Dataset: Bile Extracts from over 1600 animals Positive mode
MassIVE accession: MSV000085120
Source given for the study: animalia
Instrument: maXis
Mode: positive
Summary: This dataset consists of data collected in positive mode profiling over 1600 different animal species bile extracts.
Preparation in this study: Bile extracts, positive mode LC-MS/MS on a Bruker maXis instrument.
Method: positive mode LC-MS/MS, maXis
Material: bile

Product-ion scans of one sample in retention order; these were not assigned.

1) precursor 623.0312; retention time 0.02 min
strong (>30%): 477.9904 540.0059 558.0153 623.0327
medium (5-30%): 287.9476 289.9433 331.9536 351.9597 393.9694 413.9755 415.9729 455.9862 457.9816 475.9920 541.0101
weak (<5%): 245.9393 269.9364 290.9313 309.9519 329.9593 333.9501 353.9450 373.9607 391.9719 395.9713 411.9835 478.9706 559.0208

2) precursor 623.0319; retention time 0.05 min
strong (>30%): 477.9870 540.0056 558.0176 623.0311
medium (5-30%): 269.9371 287.9501 289.9445 331.9550 351.9550 393.9707 413.9740 415.9740 455.9847 457.9866 475.9915 478.9858 541.0103
weak (<5%): 125.9919 204.9755 290.9159 311.9461 333.9495 352.9457 353.9526 373.9652 395.9680 559.0215

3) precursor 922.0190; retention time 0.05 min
strong (>30%): 922.0103
weak (<5%): 645.0452 789.9502

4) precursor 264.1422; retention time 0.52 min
strong (>30%): 120.0813
medium (5-30%): 100.0745 103.0553 121.0839 131.0510 138.0571 144.0683 149.0587 166.0868
weak (<5%): 105.0669 109.0320 126.0359 126.0571 144.0470 167.0869 173.0645 189.0926

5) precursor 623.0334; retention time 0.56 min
strong (>30%): 477.9876 540.0052 558.0204 623.0336
medium (5-30%): 269.9360 289.9345 292.9242 331.9526 351.9595 373.9645 393.9680 395.9573 413.9771 415.9677 455.9868 457.9753 475.9828 478.9768 541.0057
weak (<5%): 204.9814 245.9379 247.9328 287.9492 290.9278 333.9453 353.9557 416.9501 559.0102

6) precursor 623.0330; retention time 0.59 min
strong (>30%): 477.9897 540.0066 558.0168 623.0328
medium (5-30%): 269.9362 289.9415 291.9401 331.9526 333.9550 351.9625 393.9678 395.9626 413.9774 415.9726 455.9856 457.9862 475.9955 478.9795 541.0097 557.9581 559.0234
weak (<5%): 125.9910 248.9811 290.9266 352.9538 353.9553 373.9601 540.9662

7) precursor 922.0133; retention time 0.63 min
strong (>30%): 922.0195
medium (5-30%): 188.0312 274.0645 302.0827
weak (<5%): 342.1142

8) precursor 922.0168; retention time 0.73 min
strong (>30%): 922.0165
medium (5-30%): 180.1080 272.0515 286.1220 326.1064
weak (<5%): 256.9663 258.1058 859.3532

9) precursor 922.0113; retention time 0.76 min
strong (>30%): 922.0126
weak (<5%): 289.0243 543.5287 677.9824

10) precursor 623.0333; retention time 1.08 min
strong (>30%): 477.9905 540.0057 558.0192 623.0307
medium (5-30%): 287.9481 289.9397 331.9515 351.9586 393.9692 413.9759 415.9697 455.9895 457.9844 475.9927 478.9847 541.0096
weak (<5%): 269.9340 274.9316 290.9254 291.9367 292.9282 329.9628 333.9488 349.9606 352.9471 353.9590 391.9780 395.9639

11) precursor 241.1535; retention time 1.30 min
strong (>30%): 241.1541
medium (5-30%): 121.0309 127.0873 151.0869 151.1263 153.1068 174.1294 177.1044 179.1017 179.1231 181.0853 195.1426 197.1253 212.0132
weak (<5%): 100.0718 127.0669 168.0840 181.1343 194.0221 209.0982

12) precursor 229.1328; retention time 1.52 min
strong (>30%): 185.1062 229.1342
medium (5-30%): 107.0649 122.0908 128.0730 137.1150 144.0768 144.1088 157.0717 165.1061 183.1081 184.1083 186.1063 196.1701 197.1154
weak (<5%): 107.0441 174.0534 185.0626 188.0502 201.0717 203.0502

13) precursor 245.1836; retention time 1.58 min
strong (>30%): 157.0721 185.0728 203.0819
medium (5-30%): 98.0566 121.0900 124.0900 126.0497 128.1076 129.1034 130.0653 145.0750 154.0656 158.0859 159.0887 175.0205 176.1081 185.0463 186.0740 187.0928 188.0919 188.9398 192.1367 197.1015 202.0502 203.0193 203.0392 204.0797 225.1538

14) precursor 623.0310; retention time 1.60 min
strong (>30%): 477.9876 540.0050 558.0172 623.0331
medium (5-30%): 204.9759 287.9497 289.9471 290.9271 291.9358 329.9557 331.9537 333.9488 351.9563 353.9555 393.9709 413.9762 415.9709 455.9871 457.9810 475.9939 541.0118 559.0233
weak (<5%): 125.9917 245.9371 269.9334 311.9420 373.9660 478.9764

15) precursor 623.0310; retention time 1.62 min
strong (>30%): 477.9886 540.0042 558.0174 623.0319
medium (5-30%): 287.9430 289.9430 290.9250 331.9514 351.9600 393.9224 393.9705 395.9704 413.9785 415.9681 455.9875 457.9843 475.9949 478.9793 541.0059
weak (<5%): 269.9365 274.9323 291.9417 292.9224 329.9558 333.9464 354.9452 391.9784 494.0008

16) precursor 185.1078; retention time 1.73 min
strong (>30%): 185.1044
medium (5-30%): 97.0520 97.0643 118.0674 154.0908 157.0731
weak (<5%): 127.0901 136.9457 154.9671 167.0830 171.0938

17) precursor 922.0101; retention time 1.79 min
strong (>30%): 922.0149
medium (5-30%): 789.9883
weak (<5%): 231.0920 546.5920 562.5421 565.9410 681.0047 789.8807

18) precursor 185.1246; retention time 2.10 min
strong (>30%): 104.0667 112.1126 113.1160 114.0906 118.0691 125.0625 128.0420 157.0725 183.1139
medium (5-30%): 96.0447 100.0793 164.0341

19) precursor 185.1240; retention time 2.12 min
strong (>30%): 118.0643 157.0757
medium (5-30%): 109.0659 140.0666 140.1092 150.9618 162.9155 166.0426 168.0750 170.0802 183.0915

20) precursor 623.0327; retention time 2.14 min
strong (>30%): 477.9877 540.0066 558.0172 623.0325
medium (5-30%): 289.9431 311.9475 329.9554 331.9513 333.9484 351.9554 353.9566 393.9703 395.9627 413.9775 415.9720 455.9866 457.9854 475.9927 541.0106 559.0193
weak (<5%): 125.9912 247.9337 269.9377 290.9270 291.9367 352.9465 373.9600 478.9869

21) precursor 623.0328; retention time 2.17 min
strong (>30%): 477.9902 540.0067 558.0146 623.0320
medium (5-30%): 269.9339 289.9437 291.9373 331.9533 351.9534 393.9690 413.9804 415.9700 455.9872 457.9823 475.9901 478.9838 541.0104
weak (<5%): 204.9727 287.9430 290.9290 311.9471 329.9527 349.9635 353.9514 354.9372 373.9619 395.9651 411.9803

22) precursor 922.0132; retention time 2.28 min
strong (>30%): 922.0186
medium (5-30%): 789.9841
weak (<5%): 299.1021 498.7879 604.9850 751.7797 905.9940

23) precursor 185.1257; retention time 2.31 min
strong (>30%): 114.0923 118.0643 157.0754
medium (5-30%): 97.9781 102.0547 103.0439 109.0441 110.0582 117.0567 124.0752 144.0484 154.0457 158.0812 159.0885

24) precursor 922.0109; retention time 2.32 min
strong (>30%): 921.9998
medium (5-30%): 218.0740
weak (<5%): 312.7793 345.1548 621.9566 790.0142

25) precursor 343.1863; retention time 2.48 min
strong (>30%): 130.0507 172.0961
medium (5-30%): 131.0539 169.0753 170.0787 170.1045 171.0743 231.0993 327.0580 341.2242 343.1882
weak (<5%): 135.0986 145.0830 152.0609 181.1242 197.0867 198.1386 201.1436 205.0571 205.0871 224.0775 235.1190 241.1131 242.2597 243.1179 256.0974 341.0885 341.1452

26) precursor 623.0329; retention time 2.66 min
strong (>30%): 477.9913 540.0063 558.0171 623.0320
medium (5-30%): 269.9358 289.9421 291.9359 329.9612 331.9536 333.9471 351.9593 353.9598 393.9704 413.9781 415.9702 455.9868 457.9817 475.9940 541.0037
weak (<5%): 204.9765 287.9486 311.9472 352.9419 371.9572 395.9684

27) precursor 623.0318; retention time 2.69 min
strong (>30%): 477.9897 540.0064 558.0157 623.0314
medium (5-30%): 125.9916 289.9441 290.9240 331.9526 351.9623 353.9526 393.9729 413.9775 415.9715 455.9827 457.9859 475.9933 541.0096
weak (<5%): 245.9344 274.9312 287.9462 311.9489 329.9573 373.9633 416.9583 477.0003 478.9858

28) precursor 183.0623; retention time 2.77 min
strong (>30%): 115.0532 124.0516 139.0728
medium (5-30%): 96.0567 97.0624 100.0744 108.0809 111.0878 112.1081 114.0446 116.0602 124.0982 125.0466 126.0519 127.0764 129.0652 134.0362 136.0586 138.0526 138.0702 140.0809 153.0811 164.1017 165.0866 168.0720 176.0660

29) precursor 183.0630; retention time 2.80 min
strong (>30%): 115.0543 124.0528 139.0772 140.0858 168.0720
medium (5-30%): 109.1084 111.0302 123.0678 125.0517 126.0677 135.0960 139.0378 141.0569 141.0854 142.0689 156.9825 169.0815

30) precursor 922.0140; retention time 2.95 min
strong (>30%): 922.0065
medium (5-30%): 369.1038 466.1428
weak (<5%): 525.0572 525.1945 529.0786 540.2060 579.1844 648.4594

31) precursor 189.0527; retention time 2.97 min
strong (>30%): 147.1039
medium (5-30%): 119.0726 146.0943 148.0526 148.1079 160.1147 161.1145 187.0878 187.1261
weak (<5%): 103.0557 106.0542 121.0780 124.0762 128.0717 132.0743 145.0518 149.1124 158.0991 159.1003 160.0838 176.0675

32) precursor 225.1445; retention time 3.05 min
strong (>30%): 100.1062 109.0626 111.0955 126.0948 134.1011 135.0550 139.1179 152.0639 162.1142 163.1275 167.1228 168.0854 168.1048 178.0834 179.0470 179.1487 181.0688 182.0784 182.1085 201.1342 207.1445 209.1055 210.1117 215.1423 223.0945 223.1417 223.1843
medium (5-30%): 110.0662

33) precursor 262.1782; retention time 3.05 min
strong (>30%): 262.1820
medium (5-30%): 130.0654 146.0968 147.1073 148.1090 154.0266 218.0957 229.1370 246.1370
weak (<5%): 120.0786 132.0496 132.0898 133.0922 147.0686 159.0869 161.1052 162.0965 169.1493 174.0926 184.0821 185.0661 190.1081 203.1184 208.1030 215.0703 218.1391 219.0953 219.1190

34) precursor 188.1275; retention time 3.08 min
strong (>30%): 147.1039 160.0766
medium (5-30%): 98.0641 106.0649 113.0356 115.0515 122.0780 128.0591 131.0735 132.0761 133.0801 144.0428 156.0424 161.1208 162.0906 165.0861 168.0571 169.0681 169.0935 170.1037 171.0864 174.0103

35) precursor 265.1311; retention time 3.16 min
strong (>30%): 153.0425 154.0265
medium (5-30%): 110.0296 121.0505 121.0655 132.0691 136.0154 137.0125 138.0904 140.0123 140.0485 148.0761 148.1113 149.1126 151.1204 152.9884 154.0057 160.1068 163.0323 165.0951 176.1172 184.0806 209.0455 219.1775 223.1360 247.1829 263.1813 265.1305

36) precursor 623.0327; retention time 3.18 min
strong (>30%): 477.9885 540.0058 623.0338
medium (5-30%): 289.9429 290.9252 291.9379 331.9497 351.9608 353.9544 373.9679 393.9741 395.9680 413.9756 415.9696 455.9876 457.9836 475.9925 478.9816 541.0060 558.0106 559.0184
weak (<5%): 125.9925 247.9341 267.9439 292.9224 309.9530 329.9580 349.9585

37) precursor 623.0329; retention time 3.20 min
strong (>30%): 477.9840 540.0057 558.0163 623.0334
medium (5-30%): 125.9918 289.9445 331.9516 351.9579 353.9567 393.9716 413.9706 415.9725 455.9857 457.9841 475.9922 478.9824 541.0072 559.0232
weak (<5%): 245.9404 247.9322 269.9348 287.9472 290.9294 291.9378 329.9573 333.9461 349.9633 395.9660

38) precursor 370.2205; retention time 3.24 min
strong (>30%): 136.0769 302.1778 320.1851
medium (5-30%): 120.0803 130.0916 131.0844 134.0582 137.0813 138.0909 149.0986 162.0915 176.0706 212.1061 236.0925 243.9488 274.1681 276.1654 284.1537 303.1507 303.1831 319.2035 321.1893 338.2001 339.1894 351.2331 368.2198 368.2494 370.2246

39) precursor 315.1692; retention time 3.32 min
strong (>30%): 201.1030 315.1692
medium (5-30%): 159.0929 164.0709 182.0605 182.0856 183.0880 184.0895 200.0929 213.1067 313.1944
weak (<5%): 158.0544 163.0928 168.0674 174.0959 175.0934 179.0910 181.0719 191.0768 202.1072 210.0504 210.0835 253.1196 254.1351 267.1236 270.1012 295.1715 313.0800

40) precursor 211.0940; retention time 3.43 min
strong (>30%): 183.0903
medium (5-30%): 96.0798 97.0747 98.0622 105.0681 108.0794 109.0962 122.0834 133.0982 138.1323 139.0772 144.0786 149.1068 152.1101 153.0618 158.0716 166.0427 166.0712 168.0900 170.0972 182.0840 183.0273 184.1001 185.1105 186.1238 189.0431 196.1077 199.0186

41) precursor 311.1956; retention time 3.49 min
strong (>30%): 197.1317 311.1946
medium (5-30%): 135.0876 146.0577 153.0724 160.0386 177.0718 182.0853 182.1277 197.1003 198.1329 222.1011 249.1276 250.1536 265.2033 277.1839 278.1199 279.1710 291.2143 309.1238 309.1913 309.2188
weak (<5%): 134.0972 202.1231 209.0952 237.1217 251.1439 261.1581

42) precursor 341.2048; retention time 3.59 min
strong (>30%): 136.0755 164.0704 247.1449 265.1548 279.1700 297.1795 309.1744 341.2025
medium (5-30%): 122.0604 153.0674 165.0681 184.0836 191.1596 198.1518 206.1560 207.1499 217.0986 227.1006 241.1014 247.1844 252.1795 265.1227 266.1547 280.1665 298.1830 310.1814 324.1551 339.1788

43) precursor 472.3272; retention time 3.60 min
strong (>30%): 472.3267
medium (5-30%): 96.0829 110.0722 112.0842 113.0659 190.0870 194.1533 196.1384 196.1612 215.1350 216.1348 242.0917 248.1619 254.1794 281.1260 297.1841 402.1904 413.2577 441.2520 452.2903 454.2558 454.3138 455.3181 469.2881 470.1738 470.1958 470.2940 470.3210

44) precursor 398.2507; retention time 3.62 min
strong (>30%): 302.1720 320.1788 338.1893
medium (5-30%): 107.0798 123.0938 136.0775 164.0699 173.1005 175.0982 176.1118 183.0728 201.0989 220.1365 248.1340 270.1695 278.1116 287.0982 321.1793 339.1956 340.2026 361.2465 365.2126 380.2355 382.2524 395.2481 396.1876 396.2295 396.2727

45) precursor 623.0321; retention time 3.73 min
strong (>30%): 477.9889 540.0055 558.0181 623.0299
medium (5-30%): 269.9355 289.9430 329.9601 331.9500 351.9631 393.9692 395.9656 413.9748 415.9754 455.9883 475.9939 541.0097
weak (<5%): 125.9937 245.9361 287.9481 290.9237 333.9481 352.9436 353.9436 373.9661 391.9781 457.9779 478.9691 559.0160

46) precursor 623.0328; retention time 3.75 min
strong (>30%): 477.9861 540.0056 558.0148 623.0342
medium (5-30%): 287.9474 289.9432 331.9509 333.9487 351.9603 393.9672 413.9769 415.9718 455.9878 457.9850 475.9942 541.0112 559.0182
weak (<5%): 125.9923 204.9742 269.9373 290.9268 291.9359 311.9477 349.9578 352.9472 353.9572 395.9614 476.9994

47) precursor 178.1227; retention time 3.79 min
strong (>30%): 148.0789 162.0934 163.1003 178.1221
medium (5-30%): 118.0675 126.0182 133.0990 143.0514 145.0877 149.0779 160.1112
weak (<5%): 134.0399 134.1094 146.0969 149.9768 161.9568 162.1314

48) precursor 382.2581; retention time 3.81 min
strong (>30%): 290.2113 382.2588
medium (5-30%): 196.1708 262.2175 291.2120 308.2186
weak (<5%): 123.0626 179.1424 194.1503 268.1861 291.1523 309.2168 364.2442 380.2460

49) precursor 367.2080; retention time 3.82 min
strong (>30%): 274.2141 292.2256
medium (5-30%): 120.0809 163.1323 246.2222 274.1464 275.1896 275.2208 276.1911 293.2254 321.2138 348.2563 365.2435 367.2052
weak (<5%): 119.0840 123.0691 144.0396 175.1069 207.1544 211.0995 228.1355 229.1413 248.1068 276.2245 303.0955 307.1992 347.2507 349.1987

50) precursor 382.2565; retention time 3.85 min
strong (>30%): 268.1923 290.2077 380.2856 382.2549
medium (5-30%): 96.0829 160.1147 169.0790 175.1086 179.1404 180.0649 189.0367 194.1534 195.1124 204.1531 210.0762 237.1627 248.0960 252.1210 268.1477 291.2107 298.2263 302.1806 308.2212 321.2112 339.2255 363.2614 380.1597 380.2411

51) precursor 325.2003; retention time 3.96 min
strong (>30%): 185.0711 213.0679
medium (5-30%): 105.0764 145.0671 145.1072 154.1248 167.0651 182.0807 186.0748 211.0925 213.1103 214.1096 233.0379 233.1633 237.1586 251.0579 264.1722 265.1313 281.1852 291.1953 295.1811 323.1794 323.2331
weak (<5%): 183.1087 265.1629 278.1883 305.1850 307.1755
